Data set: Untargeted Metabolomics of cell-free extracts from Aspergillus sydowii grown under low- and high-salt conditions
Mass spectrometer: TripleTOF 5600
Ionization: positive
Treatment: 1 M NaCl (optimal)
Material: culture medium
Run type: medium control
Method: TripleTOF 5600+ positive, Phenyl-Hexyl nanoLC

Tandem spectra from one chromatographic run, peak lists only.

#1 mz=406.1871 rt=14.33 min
strong (>30%): 206.080 406.188
medium (5-30%): 205.050 224.089 227.177 388.173
weak (<5%): 120.046 143.092 161.059 162.069 199.177 202.109 202.115 228.182 228.197 250.150 284.180 308.154 324.219 335.232 346.158 365.253

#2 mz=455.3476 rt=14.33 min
strong (>30%): 227.176 228.180 229.182
medium (5-30%): 183.158 199.183 200.184
weak (<5%): 86.094 87.104 114.094 154.164 155.159 166.172 182.150 184.158 193.132 201.190 202.100 227.794 229.148 385.267

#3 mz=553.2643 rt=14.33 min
strong (>30%): 327.101 507.262
medium (5-30%): 227.176 283.108 525.280
weak (<5%): 209.175 239.062 281.086 299.106 301.116 326.111 345.118 422.156 450.196 451.210 464.262 479.267 497.299 505.259 505.657 535.247 553.258

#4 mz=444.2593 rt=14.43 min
strong (>30%): 444.262
medium (5-30%): 216.124 230.140
weak (<5%): 123.117 159.064 173.083 176.094 190.109 202.107 242.138 256.158 298.200 312.221 426.234

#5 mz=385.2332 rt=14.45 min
strong (>30%): 123.117 143.095 190.126 202.109 250.157 250.932 281.053 385.237
medium (5-30%): 147.061 184.132 216.124 227.141 245.147 261.839 284.189 284.684 285.188 295.116 313.857 324.235 367.191 373.206

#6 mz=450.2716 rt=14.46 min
strong (>30%): 223.145 224.149 450.265
medium (5-30%): 89.062 133.085 177.116 195.151 196.149 202.109 213.125 227.177 228.187 245.152 261.137 279.093 284.177 284.193 284.685 285.185 392.253 432.224 432.255

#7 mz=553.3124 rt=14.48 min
strong (>30%): 216.125 553.317
medium (5-30%): 138.093 227.178 298.199 327.104 339.192 507.263
weak (<5%): 123.116 166.153 256.124 265.078 283.101 297.116 365.205 376.176 421.193 421.269 421.288 451.191 485.289 525.282

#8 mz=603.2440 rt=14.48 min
strong (>30%): 240.111 413.148 430.180 444.199 470.171 528.213
medium (5-30%): 149.098 183.088 200.112 212.119 213.058 214.133 258.123 280.148 298.157 324.146 369.164 373.180 387.177 427.165 585.242 603.241

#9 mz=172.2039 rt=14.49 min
strong (>30%): 57.071 71.089 85.104 99.118 155.176 172.204
medium (5-30%): 125.987 155.103
weak (<5%): 84.961

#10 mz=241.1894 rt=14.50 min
strong (>30%): 189.129 207.140 224.165
medium (5-30%): 142.121 149.113 153.129 161.130 171.124 177.112 179.141 183.050 195.095 195.146 199.082 199.976 205.111 223.120 223.138 227.173
weak (<5%): 167.091 223.154 227.188

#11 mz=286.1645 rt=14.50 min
strong (>30%): 227.177 228.179 286.168
medium (5-30%): 123.118 168.138 183.157 202.106 245.150 280.139
weak (<5%): 86.062 86.098 126.057 130.069 143.096 181.054 198.135 227.133 233.113 241.199 245.119 250.157 268.157

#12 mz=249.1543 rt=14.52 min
strong (>30%): 207.087 249.156
medium (5-30%): 75.029 125.097 129.071 157.032 157.103 181.068 203.081 203.126 231.122
weak (<5%): 91.055 97.103 137.058 155.091 161.101 162.984 175.119 185.134 191.113

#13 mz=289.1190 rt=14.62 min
strong (>30%): 81.073 89.063 123.116 145.049 199.086 202.105 243.086 243.141 253.152 253.216 271.151 271.240 284.185
medium (5-30%): 162.066 229.126 243.038 243.106 243.124 250.159 253.193 271.104 272.071

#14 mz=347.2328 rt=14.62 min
strong (>30%): 123.117 143.095 202.109 223.824 227.138 275.202 293.215
medium (5-30%): 81.072 124.118 145.050 184.133 189.126 190.126 193.140 203.111 245.152 246.156 284.190 284.687 303.198 324.214 341.250

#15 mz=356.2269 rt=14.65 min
strong (>30%): 172.134 202.109
medium (5-30%): 123.117 143.095 156.097 157.137 227.036 228.130 268.003 284.191 285.186 286.214 292.192 310.056 310.199 328.209 328.249 338.144 356.224
weak (<5%): 197.173 310.155 319.205

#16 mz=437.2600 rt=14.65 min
strong (>30%): 89.062 123.119 133.086 202.106 202.115 245.146 249.107 250.148 268.075 269.148 283.187 285.183 419.153 419.280
medium (5-30%): 55.057 87.045 115.042 143.092 203.127 216.124 254.118 347.185

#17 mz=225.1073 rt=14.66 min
strong (>30%): 123.003 151.035 169.104 179.031 179.064 183.103 183.964 207.104 209.030
medium (5-30%): 141.013 151.043 155.067 167.078 179.113 179.129 179.143 184.059 197.080 197.089 207.036 207.133 209.051

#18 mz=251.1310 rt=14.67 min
strong (>30%): 233.141
medium (5-30%): 75.028 139.041 145.104 149.023 157.103 175.115 177.130 191.107 193.123 205.088 215.147
weak (<5%): 117.074 131.087 147.119 173.103 177.055 187.094 187.152 197.133 205.144 209.086

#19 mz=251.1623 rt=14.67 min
strong (>30%): 139.040 193.123 233.131 233.149
medium (5-30%): 75.029 117.071 121.030 129.073 131.087 145.101 149.023 149.036 157.102 163.102 173.089 175.113 177.055 177.131 187.150 191.098 191.115 215.130

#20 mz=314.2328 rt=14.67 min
strong (>30%): 314.235
medium (5-30%): 123.117 146.066 202.107 268.040 286.150
weak (<5%): 58.069 121.092 140.144 145.053 149.022 201.060 202.120 209.120 224.066 241.141 245.163 268.089 269.130 284.190 296.087 296.154

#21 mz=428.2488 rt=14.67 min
strong (>30%): 235.108 410.228 428.247
medium (5-30%): 87.044 120.081 123.114 186.117 202.107 217.126 218.079 219.119 229.165 236.159 284.688 384.748 392.239 410.167 410.267 410.325
weak (<5%): 136.061 250.155 285.187

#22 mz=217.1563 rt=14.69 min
strong (>30%): 111.118 129.128 173.082 199.171
medium (5-30%): 69.071 89.063 111.043 129.071 147.082 155.069 171.119 189.097 199.081 199.111
weak (<5%): 57.073 71.053 71.086 114.985 143.086 158.002 171.098 199.142

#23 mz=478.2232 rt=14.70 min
strong (>30%): 120.058 478.222
medium (5-30%): 123.116 159.069
weak (<5%): 80.031 89.061 145.048 146.069 147.065 184.134 202.099 202.112 202.134 202.142 244.121 301.165 306.165 396.226 404.227 460.234

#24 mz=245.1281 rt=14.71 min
strong (>30%): 245.129
medium (5-30%): 127.039 157.036
weak (<5%): 120.084 130.982 145.966 157.130 158.001 158.980 160.022 169.084 187.027 202.125 204.016 207.099 209.123 217.128 227.069 227.121 227.192 228.134 230.098

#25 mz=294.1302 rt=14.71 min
strong (>30%): 294.132
medium (5-30%): 140.107 202.112
weak (<5%): 123.121 143.998 145.050 158.971 170.095 172.995 188.013 202.988 213.114 236.023 248.037 248.056 276.133 276.159 276.185 277.123 277.188 284.191 285.195

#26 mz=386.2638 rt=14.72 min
strong (>30%): 172.135
medium (5-30%): 187.145 202.109 203.112 215.138 312.190 333.207 368.211 368.275 368.291
weak (<5%): 84.080 102.096 216.126 227.137 227.179 255.122 281.054 282.049 315.087 340.121 368.132 368.169

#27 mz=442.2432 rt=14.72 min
strong (>30%): 228.123 442.247
medium (5-30%): 123.118 216.126
weak (<5%): 127.040 133.054 159.060 171.063 171.074 176.091 184.099 188.094 216.152 219.175 242.135 254.140 267.161 310.216 338.121 384.135 424.205 424.291

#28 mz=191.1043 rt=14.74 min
strong (>30%): 133.066 173.097 191.108
medium (5-30%): 121.067 131.089 145.102 174.121
weak (<5%): 55.022 57.075 71.054 119.085 121.032 131.053 135.083 155.083 155.102 163.071 173.064 173.133

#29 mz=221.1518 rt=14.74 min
strong (>30%): 221.151
medium (5-30%): 137.099 165.091 175.150 193.157 203.108 203.179
weak (<5%): 57.073 111.085 119.085 121.062 130.065 133.099 135.079 147.116 151.075 151.110 151.122 153.095 161.097 203.136 206.167

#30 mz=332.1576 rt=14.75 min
strong (>30%): 142.123 174.149 232.120
medium (5-30%): 146.057 156.138 157.150 159.066 170.105 192.089 195.109 202.104 314.156 332.158
weak (<5%): 100.075 115.036 170.159 211.108 232.100 286.156 314.133

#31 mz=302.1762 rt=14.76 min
strong (>30%): 131.070 268.004
medium (5-30%): 123.115 130.060 130.068 132.075 156.107 173.013 202.112 214.100 227.150 251.974 257.167 261.069 261.159 261.174 284.034 302.172
weak (<5%): 216.131 243.145 267.165 274.186

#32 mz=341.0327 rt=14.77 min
strong (>30%): 283.142 341.035
medium (5-30%): 259.046 323.159
weak (<5%): 81.073 123.118 143.101 162.086 184.133 187.143 202.098 225.092 234.177 259.060 284.698 285.187 295.076 300.075 305.163 323.010 323.200 323.240

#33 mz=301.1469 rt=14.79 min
strong (>30%): 130.066 131.068 267.001
medium (5-30%): 72.082 118.087 123.117 132.103 156.103 202.109 268.973 283.029
weak (<5%): 86.098 132.082 142.090 250.967 255.173 265.154 283.050 283.147 283.166 284.178 285.012

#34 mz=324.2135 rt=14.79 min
strong (>30%): 202.106 280.134 283.142
medium (5-30%): 123.116 143.094 145.048 184.130 191.123 222.147 245.152 265.163 284.193 285.192 299.106 306.197 306.218 306.249
weak (<5%): 216.123 217.135 288.165 306.134 306.176

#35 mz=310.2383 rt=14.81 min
strong (>30%): 310.241
medium (5-30%): 202.108 247.119 275.204 292.223 292.243
weak (<5%): 143.097 145.050 172.119 184.121 204.116 222.158 243.151 245.152 247.104 247.208 257.188 274.179 274.194 292.123 292.167 292.196

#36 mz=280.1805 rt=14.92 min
strong (>30%): 149.023 150.026 165.071 234.022 280.183
medium (5-30%): 123.120 128.104 158.977 182.079 184.132 188.011 188.138 188.984 202.109 206.085 222.144 234.159 239.163 244.155 245.154 261.165 263.168

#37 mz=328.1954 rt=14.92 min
strong (>30%): 123.115 202.108 257.192 274.193 275.199 281.133 287.125 292.202 293.204 310.243
medium (5-30%): 101.069 124.114 143.093 169.107 193.136 226.121 240.164 275.217 285.185 293.151 293.223 310.216

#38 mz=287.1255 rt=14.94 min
strong (>30%): 174.150 185.166
medium (5-30%): 86.098 111.118 123.117 128.108 188.165 199.077 199.176 202.113 213.158 241.157 269.122 269.154 269.187
weak (<5%): 84.081 143.095 203.111 228.115 233.151 243.141 251.131

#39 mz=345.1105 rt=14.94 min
strong (>30%): 299.108 345.113
medium (5-30%): 202.113 287.125 291.197 317.121 327.140 327.225
weak (<5%): 123.082 123.120 143.094 177.095 246.187 255.179 273.173 273.195 291.113 298.160 299.159 302.205 309.214 317.107

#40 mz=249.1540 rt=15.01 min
strong (>30%): 207.083 231.120
medium (5-30%): 75.028 129.071 157.101 204.141
weak (<5%): 91.055 117.072 120.082 137.060 149.057 155.087 157.033 161.095 162.067 163.054 181.071 185.089 189.076 203.074 203.107 232.136

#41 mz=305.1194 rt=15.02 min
strong (>30%): 305.124
medium (5-30%): 97.014 123.120 141.035 143.095 145.051 155.051 156.055 169.063 189.125 199.076 202.110 241.157 245.125 245.150 250.153 269.166 287.137 287.198 287.223 288.114
weak (<5%): 269.214

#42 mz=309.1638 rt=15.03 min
strong (>30%): 291.211 309.163
medium (5-30%): 123.117 127.123 202.107 221.088 221.156 233.153 236.076 245.194 251.164 273.185
weak (<5%): 81.071 109.069 149.060 162.089 165.090 171.105 173.135 235.167 255.178 263.223

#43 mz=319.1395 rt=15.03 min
strong (>30%): 261.163 273.134
medium (5-30%): 123.121 143.093 145.055 160.052 165.091 173.011 188.042 202.108 206.124 216.140 220.138 259.144 261.142 283.142 284.164 284.197
weak (<5%): 227.108 227.142 250.149 302.209

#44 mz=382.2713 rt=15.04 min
strong (>30%): 172.132 215.130 347.211
medium (5-30%): 123.119 183.148 184.134 202.108 211.143 216.125 219.174 227.133 240.092 246.153 248.118 259.158 284.185 284.687 285.180 285.220 303.179 364.219 364.242

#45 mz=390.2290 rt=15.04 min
strong (>30%): 143.093 175.117 202.104 357.065 357.083 372.218 390.228
medium (5-30%): 123.127 174.105 174.114 202.117 223.054 224.065 243.146 245.150 285.180 334.229 336.247 354.135 354.243 372.235 372.263

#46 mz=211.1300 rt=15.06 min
strong (>30%): 137.961 151.097 165.103 165.132 169.062 175.110 183.117 183.154 193.053 193.122 193.155
medium (5-30%): 105.036 127.081 137.136 138.126 141.027 147.125 149.022 153.132 163.039 169.104 183.143

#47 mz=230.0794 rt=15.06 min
strong (>30%): 184.075 188.984 212.071 230.083
medium (5-30%): 118.942 142.941 156.082 160.953 184.136 212.111 212.163
weak (<5%): 129.068 141.956 144.993 146.964 146.972 146.984 170.154 185.146 194.081 195.136 201.872

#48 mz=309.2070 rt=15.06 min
strong (>30%): 202.109 273.185 291.196 291.214
medium (5-30%): 107.087 123.116 127.120 137.096 162.092 179.150 205.118 211.132 211.164 216.120 219.136 221.164 233.158 237.177 249.158 251.166 255.138 281.101

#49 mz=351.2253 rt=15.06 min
strong (>30%): 136.077 184.134 188.167 249.163
medium (5-30%): 86.096 123.117 188.157 202.104 203.103 216.134 263.076 278.130 284.689 285.174 287.201 297.191 315.206 333.020 333.196 333.220 338.241 338.263

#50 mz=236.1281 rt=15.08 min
strong (>30%): 120.082 166.086
medium (5-30%): 190.123
weak (<5%): 149.057 218.117

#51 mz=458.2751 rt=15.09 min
strong (>30%): 458.280
medium (5-30%): 202.107 216.124 244.154 258.174
weak (<5%): 123.118 136.061 145.061 161.079 201.115 204.122 216.145 242.143 282.069 284.182 284.202 329.207 416.230 440.144 440.208 440.255 440.305

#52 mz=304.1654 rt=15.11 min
strong (>30%): 211.109 304.165
medium (5-30%): 111.123 141.105 169.097 202.106 243.152 286.276
weak (<5%): 81.074 123.120 145.048 174.147 175.142 181.130 199.171 202.115 241.183 244.102 245.149 269.141 286.178 302.201

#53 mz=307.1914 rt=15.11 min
strong (>30%): 241.171 307.193
medium (5-30%): 123.120 143.092 191.121 202.109 217.147 219.155 219.173 245.165 261.149 265.208 271.179 289.105 289.126 289.177 289.198 289.251 298.162 302.192
weak (<5%): 217.126 243.150

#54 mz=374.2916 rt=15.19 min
strong (>30%): 238.182 256.201 270.005 320.258 358.071
medium (5-30%): 143.098 202.102 216.159 217.191 228.159 268.004 269.010 277.214 285.183 286.098 298.199 320.287 338.270 356.139 356.213 356.280 374.295

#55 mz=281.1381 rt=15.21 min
strong (>30%): 129.055 135.081
medium (5-30%): 57.038 91.040 91.048 111.045 119.084 147.065 147.075 150.024 151.029 169.090 188.987 189.984 193.097 202.109 202.123 223.146 245.151 263.129 263.154 263.182

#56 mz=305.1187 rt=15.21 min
strong (>30%): 123.118 141.035 143.098 151.041 151.078 155.047 156.059 185.063 189.128 191.108 199.070 202.103 243.141 259.113 259.246 269.221 287.117 287.201 288.111
medium (5-30%): 158.115 217.082 245.150

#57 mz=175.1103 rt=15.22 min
strong (>30%): 147.083 175.114
medium (5-30%): 105.033 119.085 128.952 129.071 129.132
weak (<5%): 61.031 83.092 87.047 89.065 91.053 98.980 111.083 117.066 117.088 131.081 133.933 152.063 157.009 157.094 157.104

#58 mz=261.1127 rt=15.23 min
strong (>30%): 233.167 243.103 261.114
medium (5-30%): 86.098 101.063 113.061 120.082 149.059 161.060 173.014 188.143 201.088 215.077 215.116 216.144 216.158 218.146
weak (<5%): 173.027 177.095 189.167 233.117 243.143

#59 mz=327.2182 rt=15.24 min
strong (>30%): 202.111 239.162 291.197 309.212 327.217
medium (5-30%): 81.076 98.985 123.117 135.082 143.094 171.118 184.136 227.172 233.154 245.155 245.191 273.180 273.194 284.191 309.094 309.137 324.223

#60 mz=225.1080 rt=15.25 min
strong (>30%): 123.005 133.067 179.066 183.098 209.034 225.110
medium (5-30%): 109.102 151.035 165.089 169.014 169.029 179.032 179.101 179.141 189.098 189.165 197.046 197.073 197.113 207.033 207.099 207.140

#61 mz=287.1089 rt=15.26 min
strong (>30%): 287.111
medium (5-30%): 111.116 191.105 202.105 269.187
weak (<5%): 81.073 123.115 139.154 143.090 177.098 184.136 191.126 203.105 227.132 241.104 245.152 251.181 252.167 269.087 269.128 269.157 271.179

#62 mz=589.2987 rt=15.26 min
strong (>30%): 375.180 589.298
medium (5-30%): 202.109 216.124 328.180
weak (<5%): 123.116 159.063 162.075 201.107 259.152 290.172 298.216 318.118 330.160 335.148 389.186 401.190 457.267 542.288 587.432

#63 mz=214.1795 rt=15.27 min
strong (>30%): 141.003 158.032 173.009 214.180
medium (5-30%): 83.053 156.036 158.026 168.111 168.144 169.029 173.028
weak (<5%): 84.969
